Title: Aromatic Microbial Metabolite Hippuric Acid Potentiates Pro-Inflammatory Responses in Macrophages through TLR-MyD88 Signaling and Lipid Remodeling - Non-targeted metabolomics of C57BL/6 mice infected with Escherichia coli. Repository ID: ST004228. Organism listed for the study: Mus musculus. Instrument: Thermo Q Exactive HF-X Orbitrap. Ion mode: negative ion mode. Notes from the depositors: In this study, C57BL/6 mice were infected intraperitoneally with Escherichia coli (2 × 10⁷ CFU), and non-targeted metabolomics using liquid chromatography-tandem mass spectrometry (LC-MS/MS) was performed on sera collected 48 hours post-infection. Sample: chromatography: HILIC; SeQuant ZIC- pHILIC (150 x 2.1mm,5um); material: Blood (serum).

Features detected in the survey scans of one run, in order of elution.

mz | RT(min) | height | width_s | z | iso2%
255.1605 | 1.38 | 1.2e5 | 21 | - | -
177.1391 | 1.38 | 1.2e5 | 7 | - | -
243.1603 | 1.38 | 1.2e5 | 15 | - | -
171.1391 | 1.39 | 3.3e6 | 35 | - | -
165.0408 | 1.39 | 2.0e6 | 6 | - | -
166.0514 | 1.39 | 3.6e5 | 55 | - | -
313.0787 | 1.39 | 2.9e5 | 14 | - | -
727.4193 | 1.39 | 2.5e5 | 8 | 1 | -
327.2544 | 1.39 | 2.1e5 | 11 | - | -
315.0581 | 1.39 | 1.1e5 | 10 | - | -
251.1424 | 1.39 | 1.0e5 | 11 | - | -
175.0724 | 1.39 | 9.5e4 | 21 | - | -
221.0820 | 1.41 | 1.4e6 | 6 | 1 | -
297.0473 | 1.41 | 1.2e6 | 11 | - | -
213.1497 | 1.41 | 7.2e5 | 7 | - | -
371.0661 | 1.41 | 4.7e5 | 9 | 1 | -
291.1967 | 1.41 | 2.8e5 | 10 | - | -
299.0441 | 1.41 | 2.2e5 | 7 | - | -
166.0405 | 1.41 | 2.1e5 | 28 | - | -
183.1390 | 1.41 | 2.0e5 | 34 | - | -
241.1447 | 1.41 | 1.9e5 | 32 | - | -
273.1346 | 1.41 | 1.5e5 | 38 | - | -
283.1552 | 1.41 | 1.5e5 | 24 | - | -
299.1866 | 1.41 | 1.3e5 | 16 | - | -
565.3503 | 1.41 | 1.3e5 | 10 | - | -
225.1862 | 1.41 | 1.1e5 | 41 | - | -
156.1156 | 1.41 | 1.1e5 | 11 | - | -
315.1815 | 1.41 | 9.5e4 | 37 | - | -
374.2451 | 1.43 | 4.8e6 | 14 | 1 | 3
435.2504 | 1.43 | 2.3e6 | 14 | 1 | -
336.3275 | 1.43 | 1.5e6 | 17 | 1 | -
419.2936 | 1.43 | 7.9e5 | 14 | 1 | -
449.3042 | 1.43 | 5.9e5 | 16 | 1 | -
298.0467 | 1.43 | 1.9e5 | 19 | - | -
201.1133 | 1.43 | 1.4e5 | 44 | - | -
271.1917 | 1.43 | 1.4e5 | 18 | - | -
167.0377 | 1.43 | 1.4e5 | 25 | - | -
219.1755 | 1.45 | 5.0e6 | 14 | - | -
75.0088 | 1.45 | 1.8e6 | 5 | - | -
93.0013 | 1.45 | 1.1e6 | 17 | - | -
149.0095 | 1.45 | 2.5e5 | 28 | - | -
199.1340 | 1.45 | 2.4e5 | 14 | - | -
301.1660 | 1.45 | 2.3e5 | 26 | - | -
282.2804 | 1.45 | 1.6e5 | 18 | - | -
373.0455 | 1.45 | 1.3e5 | 14 | - | -
283.2745 | 1.45 | 1.3e5 | 25 | - | -
285.1709 | 1.45 | 1.2e5 | 28 | - | -
436.2455 | 1.45 | 1.2e5 | 10 | - | -
285.1345 | 1.45 | 1.1e5 | 30 | - | -
457.2325 | 1.45 | 9.8e4 | 27 | - | -
239.0598 | 1.47 | 1.9e6 | 17 | 1 | 9
223.0285 | 1.47 | 1.4e6 | 19 | 1 | 11
240.0594 | 1.47 | 2.8e5 | 17 | - | -
224.0281 | 1.47 | 2.3e5 | 15 | - | -
149.1077 | 1.49 | 1.1e5 | 14 | - | -
437.2568 | 1.49 | 9.4e4 | 12 | - | -
211.1340 | 1.51 | 2.3e5 | 47 | - | -
227.1290 | 1.51 | 2.2e5 | 33 | - | -
239.1290 | 1.51 | 1.5e5 | 43 | - | -
229.1082 | 1.51 | 1.5e5 | 35 | - | -
75.0087 | 1.53 | 1.8e6 | 5 | - | -
185.1183 | 1.53 | 3.1e5 | 36 | - | -
269.1396 | 1.53 | 1.9e5 | 21 | - | -
299.1500 | 1.53 | 1.8e5 | 32 | - | -
299.0266 | 1.53 | 1.6e5 | 18 | - | -
357.1923 | 1.53 | 1.4e5 | 18 | - | -
299.2228 | 1.53 | 1.3e5 | 28 | - | -
315.1451 | 1.53 | 1.2e5 | 26 | - | -
257.1032 | 1.53 | 1.1e5 | 38 | - | -
121.0295 | 1.54 | 5.3e6 | 18 | - | -
129.0921 | 1.54 | 3.3e6 | 16 | - | -
242.1764 | 1.54 | 5.1e5 | 15 | 1 | -
206.1631 | 1.54 | 1.5e5 | 26 | - | -
229.1445 | 1.54 | 1.4e5 | 20 | - | -
195.1027 | 1.54 | 1.0e5 | 24 | - | -
112.9856 | 1.56 | 3.5e6 | 26 | - | -
113.0608 | 1.56 | 4.5e5 | 34 | - | -
373.1870 | 1.56 | 1.1e5 | 24 | - | -
482.2165 | 1.58 | 2.0e5 | 18 | - | -
197.1183 | 1.58 | 1.3e5 | 44 | - | -
95.0502 | 1.58 | 1.1e5 | 37 | - | -
226.1813 | 1.58 | 1.0e5 | 15 | - | -
153.0921 | 1.60 | 1.6e5 | 41 | - | -
285.2072 | 1.60 | 1.4e5 | 20 | - | -
225.1134 | 1.60 | 1.2e5 | 30 | - | -
205.1598 | 1.62 | 1.0e6 | 29 | - | -
76.9700 | 1.62 | 6.7e5 | 46 | - | -
255.1240 | 1.62 | 1.3e5 | 26 | - | -
109.0294 | 1.62 | 1.1e5 | 47 | - | -
167.1077 | 1.62 | 9.7e4 | 49 | - | -
142.0999 | 1.64 | 1.7e5 | 18 | - | -
93.0356 | 1.64 | 1.2e5 | 7 | - | -
317.1607 | 1.64 | 1.1e5 | 33 | - | -
87.0458 | 1.64 | 9.6e4 | 15 | - | -
84.0091 | 1.66 | 1.4e6 | 21 | - | -
151.0764 | 1.66 | 1.2e5 | 26 | - | -
213.1133 | 1.68 | 1.4e5 | 25 | - | -
219.1755 | 1.69 | 5.0e6 | 15 | - | -
129.0921 | 1.69 | 3.5e6 | 21 | - | -
257.1396 | 1.69 | 1.7e5 | 29 | - | -
